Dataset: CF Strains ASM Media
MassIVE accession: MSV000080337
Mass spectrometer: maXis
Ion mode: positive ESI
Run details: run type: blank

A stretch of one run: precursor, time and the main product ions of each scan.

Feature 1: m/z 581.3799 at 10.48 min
Mass & Height \\
79.056 & 16 \\
83.003 & 15 \\
111.113 & 15 \\
113.066 & 12 \\
135.078 & 13 \\
185.131 & 11 \\
211.113 & 17 \\
218.125 & 11 \\
220.971 & 12 \\
228.182 & 15 \\
229.123 & 12 \\
234.109 & 15 \\
260.987 & 13 \\
263.114 & 18 \\
264.270 & 15 \\
264.308 & 13 \\
265.272 & 14 \\
281.181 & 12 \\
281.294 & 11 \\
282.141 & 12 \\
282.284 & 23 \\
342.355 & 12 \\
346.239 & 14 \\
357.166 & 12 \\
400.305 & 12 \\
410.999 & 11 \\
428.753 & 14 \\
430.034 & 13 \\
454.390 & 14 \\
466.349 & 12 \\
469.255 & 21 \\
490.307 & 13 \\
497.277 & 32 \\
537.304 & 12 \\
539.336 & 19 \\
581.381 & 100 \\

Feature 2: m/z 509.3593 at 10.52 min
Mass & Height \\
83.887 & 9 \\
89.057 & 10 \\
95.068 & 11 \\
98.060 & 8 \\
102.091 & 8 \\
109.100 & 7 \\
131.088 & 10 \\
133.099 & 8 \\
164.110 & 9 \\
189.013 & 8 \\
197.117 & 8 \\
213.204 & 10 \\
242.281 & 7 \\
243.065 & 11 \\
265.062 & 7 \\
285.104 & 8 \\
285.272 & 10 \\
309.213 & 8 \\
318.797 & 7 \\
321.269 & 9 \\
321.689 & 7 \\
336.803 & 12 \\
344.993 & 9 \\
352.313 & 7 \\
365.265 & 8 \\
370.856 & 7 \\
397.235 & 27 \\
426.800 & 9 \\
441.324 & 11 \\
444.927 & 9 \\
468.339 & 8 \\
469.329 & 10 \\
470.315 & 9 \\
471.348 & 8 \\
480.348 & 7 \\
509.358 & 100 \\

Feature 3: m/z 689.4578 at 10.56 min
Mass & Height \\
93.072 & 9 \\
137.137 & 8 \\
151.098 & 7 \\
157.120 & 8 \\
166.089 & 8 \\
183.207 & 9 \\
187.105 & 10 \\
204.136 & 8 \\
205.102 & 7 \\
209.125 & 11 \\
221.115 & 7 \\
233.178 & 7 \\
262.142 & 8 \\
282.281 & 7 \\
292.113 & 8 \\
309.133 & 13 \\
309.793 & 7 \\
391.272 & 7 \\
413.274 & 7 \\
429.251 & 8 \\
433.280 & 8 \\
449.340 & 8 \\
467.255 & 9 \\
479.738 & 8 \\
514.318 & 8 \\
549.494 & 11 \\
577.329 & 13 \\
605.461 & 7 \\
629.440 & 8 \\
629.500 & 8 \\
630.449 & 11 \\
685.427 & 12 \\
686.455 & 18 \\
687.461 & 14 \\
687.531 & 13 \\
689.459 & 100 \\

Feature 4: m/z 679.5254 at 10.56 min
Mass & Height \\
68.071 & 10 \\
124.090 & 14 \\
127.113 & 14 \\
217.102 & 14 \\
232.054 & 11 \\
233.129 & 11 \\
251.144 & 11 \\
252.123 & 11 \\
272.695 & 10 \\
276.226 & 14 \\
279.131 & 23 \\
280.138 & 13 \\
288.126 & 14 \\
320.143 & 17 \\
335.187 & 15 \\
336.272 & 11 \\
346.198 & 11 \\
356.207 & 10 \\
391.262 & 100 \\
392.254 & 24 \\
409.266 & 17 \\
410.263 & 11 \\
437.334 & 22 \\
438.338 & 16 \\
465.326 & 21 \\
509.378 & 12 \\
519.362 & 18 \\
521.391 & 56 \\
522.395 & 13 \\
523.398 & 12 \\
595.469 & 10 \\
596.469 & 20 \\
621.410 & 24 \\
676.429 & 17 \\
677.403 & 38 \\
679.520 & 16 \\

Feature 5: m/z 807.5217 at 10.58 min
Mass & Height \\
87.048 & 8 \\
108.087 & 8 \\
157.127 & 8 \\
184.072 & 17 \\
184.093 & 8 \\
199.069 & 8 \\
203.134 & 8 \\
224.126 & 8 \\
226.043 & 8 \\
233.173 & 11 \\
261.167 & 9 \\
284.084 & 8 \\
291.084 & 9 \\
295.156 & 8 \\
311.120 & 9 \\
312.119 & 9 \\
373.209 & 9 \\
383.097 & 8 \\
399.140 & 8 \\
456.107 & 8 \\
463.284 & 8 \\
483.254 & 8 \\
508.375 & 9 \\
512.318 & 8 \\
522.519 & 9 \\
524.370 & 8 \\
543.218 & 8 \\
605.545 & 9 \\
687.484 & 8 \\
707.544 & 8 \\
727.511 & 9 \\
745.475 & 11 \\
747.500 & 16 \\
804.577 & 10 \\
805.505 & 28 \\
807.519 & 100 \\

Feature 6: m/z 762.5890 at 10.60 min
Mass & Height \\
103.037 & 18 \\
139.149 & 21 \\
155.157 & 18 \\
159.082 & 18 \\
166.120 & 16 \\
184.075 & 50 \\
185.047 & 20 \\
206.900 & 22 \\
219.095 & 15 \\
242.277 & 17 \\
253.223 & 18 \\
297.291 & 18 \\
305.232 & 16 \\
317.220 & 15 \\
337.225 & 15 \\
339.228 & 16 \\
347.182 & 17 \\
371.238 & 20 \\
380.205 & 15 \\
389.271 & 16 \\
448.353 & 20 \\
477.312 & 15 \\
541.316 & 16 \\
551.366 & 16 \\
577.461 & 17 \\
593.424 & 19 \\
604.455 & 22 \\
649.461 & 17 \\
650.438 & 30 \\
650.471 & 30 \\
655.341 & 16 \\
661.605 & 15 \\
701.509 & 15 \\
705.550 & 23 \\
760.586 & 15 \\
762.585 & 100 \\

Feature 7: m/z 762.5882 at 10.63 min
Mass & Height \\
101.076 & 12 \\
130.086 & 8 \\
149.099 & 8 \\
168.109 & 8 \\
175.151 & 9 \\
177.166 & 8 \\
184.074 & 100 \\
223.251 & 8 \\
235.138 & 8 \\
252.268 & 12 \\
287.178 & 7 \\
321.283 & 8 \\
336.218 & 8 \\
339.290 & 9 \\
384.172 & 7 \\
421.127 & 9 \\
423.762 & 7 \\
456.247 & 8 \\
492.328 & 8 \\
520.526 & 7 \\
604.453 & 10 \\
604.491 & 9 \\
605.466 & 7 \\
606.469 & 7 \\
608.481 & 8 \\
619.534 & 11 \\
635.479 & 9 \\
650.467 & 25 \\
701.429 & 7 \\
705.533 & 12 \\
719.457 & 9 \\
721.481 & 8 \\
732.479 & 8 \\
760.504 & 14 \\
760.550 & 7 \\
762.582 & 38 \\

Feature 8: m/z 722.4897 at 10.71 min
Mass & Height \\
94.080 & 28 \\
115.075 & 24 \\
184.073 & 31 \\
200.120 & 24 \\
247.064 & 19 \\
247.151 & 20 \\
249.075 & 32 \\
250.145 & 23 \\
253.270 & 28 \\
255.086 & 21 \\
264.269 & 24 \\
265.308 & 21 \\
266.079 & 24 \\
267.083 & 58 \\
268.084 & 29 \\
279.124 & 23 \\
285.096 & 36 \\
287.096 & 23 \\
341.166 & 28 \\
379.321 & 19 \\
391.284 & 21 \\
527.361 & 25 \\
535.283 & 20 \\
537.513 & 18 \\
542.483 & 27 \\
562.479 & 19 \\
627.523 & 25 \\
659.442 & 21 \\
661.455 & 25 \\
662.466 & 24 \\
666.473 & 43 \\
719.417 & 32 \\
719.473 & 92 \\
720.474 & 100 \\
720.647 & 22 \\
722.487 & 98 \\

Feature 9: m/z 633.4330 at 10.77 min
Mass & Height \\
96.088 & 7 \\
103.047 & 6 \\
121.956 & 5 \\
163.078 & 5 \\
163.111 & 5 \\
192.114 & 5 \\
203.126 & 5 \\
223.063 & 4 \\
225.154 & 4 \\
229.198 & 5 \\
241.065 & 5 \\
251.126 & 6 \\
264.295 & 4 \\
272.128 & 5 \\
277.210 & 6 \\
283.288 & 4 \\
298.128 & 8 \\
335.103 & 4 \\
339.290 & 4 \\
363.216 & 6 \\
371.150 & 5 \\
409.178 & 18 \\
419.277 & 4 \\
467.234 & 5 \\
505.677 & 4 \\
521.309 & 35 \\
522.318 & 11 \\
523.314 & 7 \\
524.434 & 7 \\
576.029 & 6 \\
585.389 & 4 \\
618.655 & 5 \\
630.581 & 7 \\
631.408 & 16 \\
631.483 & 6 \\
633.433 & 100 \\

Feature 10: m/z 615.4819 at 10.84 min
Mass & Height \\
82.047 & 10 \\
95.085 & 9 \\
123.071 & 9 \\
149.065 & 9 \\
169.053 & 12 \\
177.089 & 100 \\
178.081 & 9 \\
179.066 & 27 \\
193.118 & 74 \\
195.065 & 23 \\
197.076 & 18 \\
198.151 & 9 \\
209.156 & 10 \\
213.075 & 11 \\
221.095 & 14 \\
223.060 & 18 \\
241.072 & 21 \\
254.214 & 9 \\
265.177 & 9 \\
266.175 & 11 \\
297.127 & 9 \\
309.205 & 23 \\
337.234 & 32 \\
338.239 & 14 \\
353.228 & 12 \\
353.267 & 13 \\
362.323 & 9 \\
381.248 & 11 \\
469.355 & 25 \\
470.363 & 12 \\
552.459 & 11 \\
596.562 & 9 \\
602.554 & 12 \\
612.443 & 9 \\
612.539 & 10 \\
613.512 & 14 \\

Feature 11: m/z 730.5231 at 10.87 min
Mass & Height \\
89.058 & 4 \\
147.079 & 5 \\
162.016 & 4 \\
209.082 & 4 \\
215.164 & 6 \\
217.196 & 4 \\
225.133 & 5 \\
237.078 & 14 \\
237.123 & 5 \\
242.275 & 4 \\
246.149 & 4 \\
255.089 & 8 \\
275.097 & 5 \\
280.090 & 5 \\
309.094 & 4 \\
323.111 & 5 \\
333.326 & 5 \\
335.082 & 4 \\
336.710 & 4 \\
368.215 & 5 \\
386.924 & 5 \\
420.255 & 6 \\
575.519 & 5 \\
587.474 & 5 \\
615.493 & 6 \\
618.406 & 6 \\
621.374 & 6 \\
667.530 & 5 \\
671.481 & 5 \\
692.545 & 5 \\
704.967 & 5 \\
727.587 & 4 \\
727.950 & 5 \\
728.508 & 26 \\
728.578 & 4 \\
730.522 & 100 \\

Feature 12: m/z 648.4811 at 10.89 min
Mass & Height \\
117.066 & 11 \\
173.131 & 10 \\
177.119 & 9 \\
178.094 & 9 \\
188.106 & 13 \\
190.121 & 40 \\
204.113 & 10 \\
217.122 & 14 \\
226.125 & 16 \\
234.072 & 15 \\
245.119 & 25 \\
264.267 & 29 \\
265.270 & 17 \\
276.154 & 17 \\
277.181 & 11 \\
282.281 & 19 \\
286.143 & 45 \\
287.148 & 27 \\
304.152 & 41 \\
305.159 & 11 \\
322.167 & 19 \\
332.215 & 15 \\
350.159 & 21 \\
360.221 & 12 \\
378.228 & 100 \\
379.226 & 17 \\
406.220 & 67 \\
407.226 & 20 \\
424.225 & 14 \\
462.291 & 20 \\
490.350 & 17 \\
519.351 & 12 \\
588.447 & 10 \\
645.492 & 10 \\
646.626 & 14 \\
648.485 & 55 \\

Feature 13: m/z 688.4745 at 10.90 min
Mass & Height \\
133.085 & 12 \\
168.143 & 12 \\
183.210 & 12 \\
237.234 & 14 \\
253.267 & 18 \\
261.122 & 11 \\
290.933 & 11 \\
311.928 & 14 \\
313.186 & 13 \\
315.187 & 13 \\
323.335 & 14 \\
385.237 & 12 \\
391.284 & 13 \\
418.297 & 15 \\
431.218 & 14 \\
446.218 & 25 \\
458.484 & 11 \\
461.242 & 11 \\
464.218 & 25 \\
470.320 & 15 \\
514.670 & 16 \\
519.321 & 12 \\
549.474 & 11 \\
550.493 & 12 \\
558.335 & 12 \\
576.350 & 35 \\
577.366 & 22 \\
592.543 & 11 \\
633.441 & 12 \\
643.531 & 14 \\
647.264 & 11 \\
649.081 & 11 \\
685.445 & 27 \\
686.419 & 12 \\
686.693 & 11 \\
688.473 & 100 \\

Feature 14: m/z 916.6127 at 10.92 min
Mass & Height \\
131.032 & 12 \\
184.072 & 9 \\
193.105 & 10 \\
233.176 & 10 \\
247.115 & 9 \\
257.301 & 10 \\
265.208 & 10 \\
286.180 & 9 \\
289.119 & 11 \\
296.176 & 11 \\
311.107 & 9 \\
351.120 & 10 \\
367.126 & 9 \\
378.197 & 21 \\
382.313 & 10 \\
384.286 & 10 \\
386.002 & 9 \\
390.244 & 12 \\
391.151 & 12 \\
396.188 & 9 \\
411.297 & 11 \\
457.302 & 9 \\
459.259 & 9 \\
527.289 & 11 \\
572.386 & 16 \\
632.342 & 11 \\
690.371 & 12 \\
746.521 & 11 \\
813.061 & 10 \\
854.565 & 20 \\
856.600 & 14 \\
879.139 & 11 \\
911.585 & 10 \\
913.646 & 9 \\
914.587 & 47 \\
916.611 & 100 \\

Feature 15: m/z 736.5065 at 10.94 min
Mass & Height \\
184.071 & 12 \\
195.105 & 28 \\
209.096 & 9 \\
218.146 & 10 \\
219.064 & 8 \\
233.088 & 8 \\
233.179 & 8 \\
234.085 & 8 \\
239.092 & 28 \\
240.096 & 12 \\
257.103 & 22 \\
279.086 & 12 \\
281.093 & 14 \\
293.169 & 9 \\
368.345 & 9 \\
391.287 & 11 \\
479.256 & 8 \\
497.269 & 8 \\
554.400 & 8 \\
561.340 & 17 \\
563.362 & 10 \\
567.318 & 11 \\
576.494 & 10 \\
578.523 & 9 \\
615.466 & 9 \\
623.370 & 15 \\
624.384 & 10 \\
673.468 & 14 \\
675.473 & 18 \\
679.440 & 10 \\
732.541 & 16 \\
733.489 & 93 \\
734.010 & 10 \\
734.505 & 69 \\
734.642 & 11 \\
736.508 & 100 \\

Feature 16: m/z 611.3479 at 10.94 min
Mass & Height \\
105.000 & 11 \\
117.086 & 11 \\
137.131 & 16 \\
149.063 & 12 \\
149.131 & 12 \\
151.001 & 11 \\
177.086 & 15 \\
198.084 & 10 \\
203.126 & 11 \\
221.048 & 10 \\
225.103 & 10 \\
226.959 & 13 \\
239.056 & 12 \\
241.068 & 18 \\
241.191 & 12 \\
250.249 & 10 \\
264.266 & 9 \\
287.213 & 12 \\
312.188 & 11 \\
312.304 & 10 \\
313.180 & 100 \\
314.188 & 20 \\
337.240 & 10 \\
340.185 & 10 \\
341.194 & 11 \\
353.235 & 12 \\
407.240 & 11 \\
433.336 & 10 \\
484.295 & 9 \\
517.507 & 10 \\
553.387 & 56 \\
554.393 & 14 \\
555.421 & 11 \\
608.350 & 11 \\
608.429 & 11 \\
609.334 & 46 \\

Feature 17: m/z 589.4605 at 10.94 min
Mass & Height \\
101.075 & 19 \\
117.090 & 17 \\
139.119 & 16 \\
215.054 & 26 \\
230.121 & 12 \\
262.267 & 12 \\
308.293 & 22 \\
309.320 & 12 \\
316.884 & 17 \\
351.277 & 12 \\
367.170 & 13 \\
371.737 & 14 \\
379.217 & 14 \\
401.340 & 12 \\
408.271 & 18 \\
425.405 & 12 \\
425.434 & 12 \\
451.288 & 17 \\
461.276 & 12 \\
461.332 & 14 \\
477.273 & 13 \\
477.326 & 13 \\
479.295 & 18 \\
488.284 & 19 \\
507.266 & 14 \\
509.376 & 13 \\
528.357 & 12 \\
531.306 & 18 \\
543.349 & 12 \\
545.171 & 13 \\
546.695 & 13 \\
548.369 & 14 \\
565.884 & 22 \\
570.475 & 12 \\
587.474 & 14 \\
587.545 & 100 \\

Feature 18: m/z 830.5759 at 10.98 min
Mass & Height \\
87.046 & 6 \\
117.093 & 5 \\
145.087 & 5 \\
167.978 & 5 \\
184.078 & 11 \\
203.129 & 8 \\
208.898 & 5 \\
221.083 & 5 \\
235.165 & 5 \\
239.077 & 5 \\
275.110 & 6 \\
276.854 & 5 \\
297.129 & 5 \\
316.155 & 5 \\
334.167 & 11 \\
348.224 & 5 \\
407.237 & 6 \\
453.276 & 5 \\
467.255 & 5 \\
475.280 & 9 \\
477.294 & 6 \\
478.320 & 5 \\
557.356 & 7 \\
658.434 & 6 \\
664.476 & 6 \\
768.569 & 5 \\
769.551 & 7 \\
770.550 & 6 \\
771.553 & 8 \\
774.558 & 8 \\
777.653 & 5 \\
821.208 & 5 \\
827.703 & 5 \\
828.562 & 19 \\
828.681 & 5 \\
830.575 & 100 \\

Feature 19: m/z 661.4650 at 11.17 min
Mass & Height \\
132.048 & 7 \\
154.090 & 8 \\
170.053 & 9 \\
181.077 & 10 \\
191.099 & 8 \\
217.049 & 10 \\
225.073 & 8 \\
241.092 & 8 \\
243.025 & 8 \\
264.271 & 8 \\
265.276 & 14 \\
282.285 & 9 \\
289.183 & 8 \\
308.146 & 7 \\
309.147 & 9 \\
313.211 & 7 \\
319.192 & 8 \\
321.205 & 8 \\
335.183 & 8 \\
352.253 & 8 \\
437.206 & 9 \\
477.239 & 8 \\
477.319 & 32 \\
478.327 & 7 \\
489.314 & 13 \\
490.318 & 11 \\
515.388 & 7 \\
517.375 & 7 \\
533.349 & 9 \\
549.339 & 21 \\
599.430 & 14 \\
624.657 & 8 \\
658.503 & 17 \\
658.549 & 7 \\
659.502 & 8 \\
661.464 & 100 \\

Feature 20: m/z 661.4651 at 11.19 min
Mass & Height \\
151.145 & 9 \\
169.106 & 7 \\
174.139 & 6 \\
201.131 & 7 \\
208.132 & 8 \\
208.884 & 8 \\
227.085 & 6 \\
231.177 & 8 \\
249.190 & 7 \\
280.208 & 7 \\
296.086 & 8 \\
297.208 & 10 \\
298.207 & 9 \\
308.144 & 10 \\
308.190 & 7 \\
313.200 & 7 \\
322.203 & 7 \\
326.165 & 8 \\
383.339 & 8 \\
420.247 & 6 \\
424.205 & 7 \\
477.315 & 35 \\
478.323 & 7 \\
489.312 & 13 \\
490.320 & 7 \\
491.327 & 8 \\
529.198 & 8 \\
549.335 & 15 \\
549.374 & 6 \\
563.441 & 8 \\
594.495 & 7 \\
603.459 & 8 \\
604.453 & 7 \\
658.515 & 16 \\
659.504 & 20 \\
661.466 & 100 \\

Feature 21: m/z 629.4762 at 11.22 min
Mass & Height \\
91.056 & 12 \\
139.079 & 16 \\
149.060 & 13 \\
152.061 & 17 \\
179.143 & 10 \\
185.082 & 15 \\
193.099 & 10 \\
195.063 & 25 \\
197.114 & 13 \\
213.075 & 24 \\
215.077 & 10 \\
239.238 & 9 \\
255.296 & 10 \\
264.163 & 12 \\
292.193 & 10 \\
311.247 & 11 \\
313.279 & 12 \\
313.324 & 10 \\
317.214 & 10 \\
319.227 & 11 \\
320.212 & 11 \\
321.209 & 11 \\
323.225 & 10 \\
324.212 & 19 \\
362.308 & 9 \\
375.245 & 10 \\
428.334 & 14 \\
529.057 & 11 \\
542.455 & 10 \\
547.202 & 10 \\
571.516 & 10 \\
585.467 & 10 \\
611.443 & 12 \\
626.388 & 10 \\
627.509 & 11 \\
629.469 & 100 \\

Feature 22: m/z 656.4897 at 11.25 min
Mass & Height \\
75.951 & 13 \\
101.101 & 18 \\
145.102 & 16 \\
147.046 & 13 \\
169.054 & 13 \\
183.073 & 13 \\
193.083 & 15 \\
205.077 & 14 \\
208.134 & 14 \\
218.114 & 16 \\
221.160 & 16 \\
225.076 & 16 \\
227.199 & 13 \\
242.282 & 14 \\
295.150 & 17 \\
297.213 & 13 \\
306.239 & 23 \\
307.245 & 17 \\
332.221 & 13 \\
334.229 & 13 \\
380.318 & 15 \\
403.282 & 13 \\
412.254 & 14 \\
417.294 & 13 \\
454.272 & 14 \\
477.318 & 35 \\
481.382 & 17 \\
483.387 & 14 \\
544.357 & 32 \\
548.393 & 16 \\
562.372 & 13 \\
588.527 & 20 \\
589.533 & 15 \\
590.490 & 14 \\
654.925 & 19 \\
656.489 & 100 \\

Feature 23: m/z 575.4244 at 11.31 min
Mass & Height \\
125.059 & 28 \\
132.986 & 23 \\
135.052 & 23 \\
136.050 & 27 \\
139.071 & 26 \\
153.047 & 23 \\
153.094 & 27 \\
163.146 & 24 \\
165.094 & 23 \\
187.113 & 26 \\
187.148 & 32 \\
205.159 & 28 \\
207.180 & 26 \\
233.157 & 23 \\
235.174 & 25 \\
253.179 & 93 \\
261.083 & 37 \\
265.255 & 29 \\
271.193 & 26 \\
279.133 & 27 \\
280.267 & 30 \\
282.284 & 31 \\
327.339 & 29 \\
403.286 & 27 \\
404.287 & 31 \\
405.304 & 24 \\
415.187 & 29 \\
417.243 & 31 \\
463.232 & 25 \\
513.402 & 25 \\
515.402 & 29 \\
517.412 & 43 \\
553.584 & 23 \\
572.602 & 23 \\
573.369 & 38 \\
575.420 & 100 \\

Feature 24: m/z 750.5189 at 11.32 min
Mass & Height \\
87.044 & 12 \\
155.137 & 8 \\
189.106 & 9 \\
189.869 & 9 \\
205.792 & 8 \\
218.154 & 8 \\
223.093 & 9 \\
233.075 & 8 \\
251.092 & 100 \\
251.128 & 8 \\
252.093 & 22 \\
252.144 & 10 \\
253.098 & 11 \\
255.088 & 9 \\
269.102 & 31 \\
270.103 & 17 \\
311.109 & 8 \\
377.206 & 8 \\
381.234 & 11 \\
419.305 & 11 \\
454.304 & 8 \\
577.354 & 13 \\
631.910 & 8 \\
633.562 & 8 \\
635.373 & 24 \\
636.383 & 12 \\
656.566 & 11 \\
685.519 & 8 \\
687.514 & 9 \\
688.493 & 13 \\
689.497 & 14 \\
746.536 & 27 \\
747.497 & 87 \\
747.697 & 8 \\
748.513 & 88 \\
750.527 & 20 \\

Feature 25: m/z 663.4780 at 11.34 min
Mass & Height \\
87.044 & 10 \\
109.100 & 5 \\
117.086 & 4 \\
121.071 & 5 \\
151.079 & 4 \\
177.158 & 4 \\
179.071 & 5 \\
179.172 & 4 \\
181.123 & 5 \\
207.064 & 4 \\
209.179 & 4 \\
225.075 & 15 \\
227.088 & 5 \\
233.201 & 4 \\
233.237 & 5 \\
264.192 & 5 \\
279.200 & 4 \\
297.207 & 8 \\
299.203 & 4 \\
309.181 & 5 \\
360.233 & 4 \\
369.352 & 5 \\
395.278 & 5 \\
429.288 & 4 \\
438.200 & 4 \\
549.220 & 5 \\
549.348 & 13 \\
550.344 & 12 \\
550.407 & 5 \\
551.352 & 5 \\
601.440 & 7 \\
603.466 & 6 \\
659.507 & 14 \\
660.507 & 13 \\
661.459 & 100 \\
663.475 & 41 \\

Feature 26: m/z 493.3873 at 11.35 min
Mass & Height \\
80.947 & 3 \\
111.009 & 2 \\
111.095 & 3 \\
134.103 & 3 \\
162.903 & 2 \\
174.875 & 2 \\
197.891 & 2 \\
217.099 & 2 \\
218.149 & 2 \\
222.199 & 3 \\
223.133 & 5 \\
250.208 & 2 \\
264.144 & 2 \\
264.270 & 2 \\
269.136 & 33 \\
270.137 & 4 \\
280.868 & 3 \\
296.148 & 3 \\
318.088 & 3 \\
318.187 & 3 \\
337.831 & 3 \\
343.051 & 3 \\
355.282 & 2 \\
355.334 & 2 \\
377.895 & 2 \\
381.261 & 100 \\
382.263 & 23 \\
382.321 & 2 \\
383.267 & 3 \\
405.301 & 2 \\
424.815 & 2 \\
461.204 & 3 \\
473.295 & 2 \\
475.451 & 2 \\
491.295 & 2 \\
493.387 & 77 \\

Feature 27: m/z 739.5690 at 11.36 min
Mass & Height \\
164.008 & 11 \\
193.124 & 10 \\
219.107 & 11 \\
219.163 & 10 \\
232.112 & 11 \\
232.139 & 11 \\
234.146 & 12 \\
244.132 & 16 \\
251.094 & 24 \\
260.123 & 10 \\
262.146 & 16 \\
272.123 & 10 \\
280.152 & 14 \\
281.141 & 10 \\
290.138 & 24 \\
306.129 & 34 \\
307.151 & 10 \\
308.148 & 100 \\
309.153 & 29 \\
326.166 & 18 \\
391.282 & 36 \\
411.265 & 14 \\
421.285 & 13 \\
575.428 & 72 \\
575.532 & 10 \\
576.430 & 65 \\
577.455 & 16 \\
597.489 & 23 \\
607.380 & 11 \\
627.431 & 11 \\
630.403 & 15 \\
632.421 & 27 \\
682.505 & 17 \\
684.525 & 10 \\
736.438 & 17 \\
736.492 & 10 \\

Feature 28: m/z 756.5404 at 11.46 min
Mass & Height \\
157.129 & 13 \\
158.964 & 11 \\
183.997 & 15 \\
185.080 & 10 \\
198.860 & 12 \\
203.132 & 21 \\
249.074 & 10 \\
250.995 & 10 \\
257.144 & 10 \\
264.135 & 11 \\
303.140 & 10 \\
320.150 & 37 \\
321.150 & 10 \\
321.319 & 15 \\
335.020 & 12 \\
339.159 & 13 \\
383.787 & 9 \\
453.184 & 11 \\
474.044 & 11 \\
576.445 & 11 \\
577.271 & 9 \\
584.388 & 16 \\
601.330 & 11 \\
615.491 & 11 \\
630.370 & 9 \\
633.588 & 11 \\
641.514 & 13 \\
644.411 & 26 \\
644.528 & 12 \\
696.517 & 10 \\
728.736 & 9 \\
752.572 & 20 \\
753.575 & 21 \\
754.573 & 27 \\
754.640 & 9 \\
756.538 & 100 \\

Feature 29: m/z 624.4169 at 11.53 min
Mass & Height \\
90.977 & 13 \\
107.966 & 15 \\
132.996 & 15 \\
212.201 & 12 \\
235.096 & 14 \\
252.296 & 15 \\
253.106 & 12 \\
264.266 & 29 \\
289.204 & 13 \\
292.129 & 12 \\
311.939 & 14 \\
313.271 & 13 \\
315.177 & 15 \\
383.138 & 12 \\
415.969 & 13 \\
424.713 & 13 \\
438.285 & 13 \\
439.194 & 16 \\
440.213 & 17 \\
478.983 & 15 \\
482.285 & 11 \\
493.998 & 12 \\
495.266 & 64 \\
496.265 & 47 \\
499.230 & 12 \\
507.467 & 12 \\
540.000 & 27 \\
551.326 & 44 \\
552.331 & 12 \\
553.329 & 13 \\
557.998 & 12 \\
580.442 & 13 \\
607.390 & 11 \\
621.581 & 16 \\
622.028 & 100 \\
622.441 & 16 \\

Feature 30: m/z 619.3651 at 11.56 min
Mass & Height \\
125.988 & 14 \\
148.081 & 13 \\
157.137 & 14 \\
191.104 & 12 \\
212.244 & 14 \\
248.973 & 17 \\
261.173 & 15 \\
264.266 & 14 \\
265.272 & 16 \\
282.285 & 28 \\
282.808 & 14 \\
283.271 & 14 \\
287.954 & 14 \\
362.266 & 13 \\
375.271 & 12 \\
415.978 & 17 \\
419.228 & 16 \\
447.312 & 14 \\
447.909 & 14 \\
452.384 & 13 \\
497.441 & 13 \\
515.320 & 12 \\
520.028 & 12 \\
527.425 & 13 \\
529.454 & 14 \\
536.199 & 21 \\
540.028 & 30 \\
551.333 & 16 \\
558.507 & 13 \\
573.359 & 11 \\
574.356 & 16 \\
615.529 & 13 \\
617.380 & 25 \\
617.479 & 14 \\
617.581 & 20 \\
619.369 & 100 \\

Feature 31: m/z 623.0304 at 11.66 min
Mass & Height \\
107.048 & 25 \\
125.006 & 19 \\
164.957 & 14 \\
165.130 & 17 \\
165.939 & 17 \\
167.942 & 17 \\
188.953 & 15 \\
246.842 & 14 \\
247.939 & 14 \\
264.263 & 16 \\
269.929 & 14 \\
270.004 & 19 \\
288.940 & 18 \\
290.934 & 15 \\
301.926 & 15 \\
309.954 & 17 \\
311.296 & 16 \\
329.989 & 22 \\
349.960 & 15 \\
373.969 & 31 \\
374.963 & 15 \\
393.974 & 17 \\
395.962 & 18 \\
413.986 & 14 \\
414.148 & 14 \\
415.969 & 29 \\
477.008 & 18 \\
477.992 & 53 \\
508.139 & 17 \\
511.253 & 17 \\
540.003 & 100 \\
567.333 & 18 \\
569.606 & 21 \\
605.744 & 18 \\
620.372 & 14 \\
623.029 & 71 \\

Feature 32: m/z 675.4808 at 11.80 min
Mass & Height \\
131.031 & 11 \\
145.088 & 14 \\
165.118 & 14 \\
177.091 & 11 \\
193.088 & 10 \\
194.195 & 10 \\
202.102 & 11 \\
241.052 & 10 \\
249.253 & 12 \\
264.267 & 10 \\
265.176 & 10 \\
296.111 & 9 \\
311.188 & 12 \\
330.011 & 11 \\
336.131 & 9 \\
350.234 & 10 \\
353.254 & 10 \\
360.257 & 15 \\
368.237 & 12 \\
429.223 & 14 \\
430.282 & 12 \\
474.312 & 9 \\
527.316 & 10 \\
543.206 & 10 \\
563.353 & 12 \\
564.365 & 23 \\
595.549 & 11 \\
608.410 & 11 \\
617.816 & 12 \\
619.403 & 12 \\
652.460 & 13 \\
671.650 & 10 \\
672.614 & 10 \\
673.517 & 20 \\
673.702 & 11 \\
675.479 & 100 \\

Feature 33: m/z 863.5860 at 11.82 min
Mass & Height \\
100.074 & 8 \\
117.095 & 7 \\
135.115 & 7 \\
200.164 & 14 \\
201.165 & 13 \\
203.131 & 8 \\
243.298 & 9 \\
247.105 & 8 \\
249.112 & 8 \\
264.086 & 9 \\
277.172 & 8 \\
288.157 & 8 \\
291.093 & 7 \\
293.111 & 9 \\
309.091 & 8 \\
311.121 & 14 \\
311.328 & 7 \\
312.114 & 12 \\
362.157 & 7 \\
367.175 & 7 \\
368.166 & 8 \\
393.190 & 7 \\
396.390 & 7 \\
441.228 & 6 \\
442.266 & 8 \\
533.372 & 7 \\
691.432 & 7 \\
719.535 & 7 \\
801.542 & 7 \\
803.558 & 10 \\
804.569 & 10 \\
859.607 & 7 \\
860.662 & 8 \\
861.423 & 6 \\
861.569 & 29 \\
863.581 & 100 \\

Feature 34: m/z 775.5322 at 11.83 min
Mass & Height \\
107.965 & 10 \\
125.031 & 14 \\
157.105 & 19 \\
160.081 & 12 \\
184.075 & 25 \\
221.092 & 13 \\
223.098 & 11 \\
247.062 & 14 \\
248.077 & 11 \\
265.080 & 15 \\
266.066 & 11 \\
267.087 & 19 \\
268.100 & 15 \\
269.094 & 11 \\
279.128 & 14 \\
279.194 & 11 \\
283.091 & 12 \\
285.098 & 16 \\
314.214 & 13 \\
321.127 & 11 \\
325.247 & 12 \\
336.218 & 14 \\
358.162 & 14 \\
515.334 & 10 \\
612.761 & 11 \\
618.448 & 10 \\
629.336 & 10 \\
659.577 & 10 \\
663.453 & 10 \\
664.421 & 12 \\
710.896 & 11 \\
722.498 & 11 \\
771.577 & 13 \\
772.565 & 13 \\
773.550 & 18 \\
775.536 & 100 \\

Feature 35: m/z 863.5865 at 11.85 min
Mass & Height \\
87.048 & 16 \\
131.036 & 11 \\
200.179 & 12 \\
258.166 & 13 \\
261.167 & 13 \\
283.108 & 11 \\
293.105 & 12 \\
295.184 & 12 \\
304.152 & 11 \\
309.100 & 13 \\
310.109 & 12 \\
311.119 & 23 \\
321.145 & 11 \\
338.120 & 12 \\
343.301 & 12 \\
369.174 & 11 \\
405.233 & 10 \\
415.250 & 13 \\
448.246 & 11 \\
462.725 & 12 \\
467.261 & 13 \\
478.286 & 12 \\
490.360 & 12 \\
571.369 & 11 \\
586.536 & 10 \\
591.505 & 11 \\
603.458 & 11 \\
607.439 & 11 \\
686.450 & 11 \\
735.719 & 11 \\
803.569 & 14 \\
810.609 & 12 \\
860.532 & 12 \\
860.642 & 21 \\
861.582 & 20 \\
863.586 & 100 \\

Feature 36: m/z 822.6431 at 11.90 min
Mass & Height \\
138.047 & 11 \\
173.155 & 13 \\
184.077 & 20 \\
203.050 & 11 \\
214.157 & 17 \\
252.262 & 14 \\
259.141 & 12 \\
264.268 & 15 \\
295.178 & 19 \\
305.160 & 12 \\
323.168 & 11 \\
329.142 & 11 \\
332.102 & 14 \\
338.059 & 12 \\
367.225 & 12 \\
436.274 & 11 \\
439.315 & 12 \\
450.299 & 10 \\
478.322 & 11 \\
601.619 & 11 \\
605.379 & 12 \\
608.440 & 14 \\
628.630 & 14 \\
633.484 & 10 \\
649.488 & 10 \\
650.470 & 12 \\
651.182 & 14 \\
663.474 & 17 \\
739.736 & 13 \\
754.974 & 15 \\
766.590 & 21 \\
799.026 & 16 \\
819.544 & 10 \\
819.598 & 14 \\
820.572 & 11 \\
822.647 & 100 \\

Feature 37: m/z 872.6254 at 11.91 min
Mass & Height \\
117.092 & 13 \\
173.105 & 9 \\
200.120 & 12 \\
203.130 & 14 \\
240.075 & 10 \\
252.124 & 12 \\
261.174 & 11 \\
265.137 & 11 \\
278.133 & 9 \\
313.732 & 9 \\
328.194 & 14 \\
334.168 & 11 \\
335.228 & 15 \\
378.143 & 10 \\
379.164 & 9 \\
380.175 & 20 \\
415.060 & 11 \\
420.201 & 10 \\
436.243 & 10 \\
441.175 & 10 \\
452.292 & 12 \\
532.332 & 15 \\
540.351 & 10 \\
559.373 & 9 \\
630.430 & 10 \\
646.624 & 11 \\
765.514 & 9 \\
811.544 & 11 \\
816.572 & 10 \\
816.641 & 12 \\
838.280 & 10 \\
866.865 & 13 \\
869.612 & 9 \\
869.736 & 12 \\
870.614 & 44 \\
872.620 & 100 \\

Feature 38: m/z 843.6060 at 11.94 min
Mass & Height \\
87.042 & 10 \\
117.088 & 10 \\
118.092 & 9 \\
122.096 & 9 \\
153.057 & 7 \\
164.008 & 7 \\
184.070 & 7 \\
186.125 & 10 \\
200.114 & 8 \\
203.126 & 16 \\
230.138 & 6 \\
233.173 & 8 \\
311.085 & 8 \\
311.110 & 6 \\
343.157 & 8 \\
369.299 & 11 \\
381.197 & 9 \\
406.269 & 9 \\
407.299 & 6 \\
412.200 & 6 \\
437.166 & 6 \\
495.359 & 7 \\
548.396 & 8 \\
551.370 & 10 \\
591.358 & 8 \\
614.439 & 7 \\
661.471 & 7 \\
686.573 & 8 \\
687.828 & 7 \\
783.572 & 6 \\
784.595 & 10 \\
831.562 & 8 \\
840.622 & 8 \\
841.520 & 6 \\
841.592 & 7 \\
843.604 & 100 \\

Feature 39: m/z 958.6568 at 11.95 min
Mass & Height \\
117.094 & 22 \\
175.132 & 24 \\
186.130 & 16 \\
203.129 & 18 \\
319.266 & 11 \\
349.122 & 12 \\
406.178 & 24 \\
421.249 & 16 \\
454.351 & 12 \\
463.242 & 24 \\
464.256 & 16 \\
482.284 & 18 \\
515.324 & 17 \\
518.316 & 11 \\
545.379 & 18 \\
590.305 & 11 \\
592.369 & 16 \\
679.476 & 16 \\
698.489 & 19 \\
708.449 & 15 \\
708.999 & 16 \\
761.490 & 11 \\
822.610 & 12 \\
822.650 & 11 \\
823.650 & 32 \\
853.581 & 20 \\
881.591 & 13 \\
888.385 & 28 \\
896.622 & 16 \\
898.624 & 16 \\
911.739 & 17 \\
920.940 & 11 \\
954.680 & 16 \\
955.720 & 12 \\
956.646 & 33 \\
958.655 & 100 \\

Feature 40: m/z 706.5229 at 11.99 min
Mass & Height \\
115.968 & 11 \\
117.090 & 15 \\
135.115 & 10 \\
163.146 & 12 \\
184.074 & 100 \\
185.079 & 13 \\
187.135 & 12 \\
245.189 & 11 \\
261.163 & 12 \\
288.190 & 15 \\
313.263 & 13 \\
316.186 & 10 \\
332.191 & 15 \\
349.910 & 11 \\
357.394 & 15 \\
362.228 & 11 \\
365.215 & 10 \\
376.242 & 11 \\
509.393 & 10 \\
562.309 & 13 \\
571.263 & 13 \\
581.063 & 12 \\
594.394 & 13 \\
605.560 & 12 \\
607.384 & 12 \\
609.418 & 12 \\
630.727 & 13 \\
644.485 & 11 \\
649.223 & 14 \\
663.446 & 12 \\
702.567 & 12 \\
703.517 & 15 \\
703.597 & 16 \\
704.523 & 22 \\
704.612 & 15 \\
706.525 & 56 \\
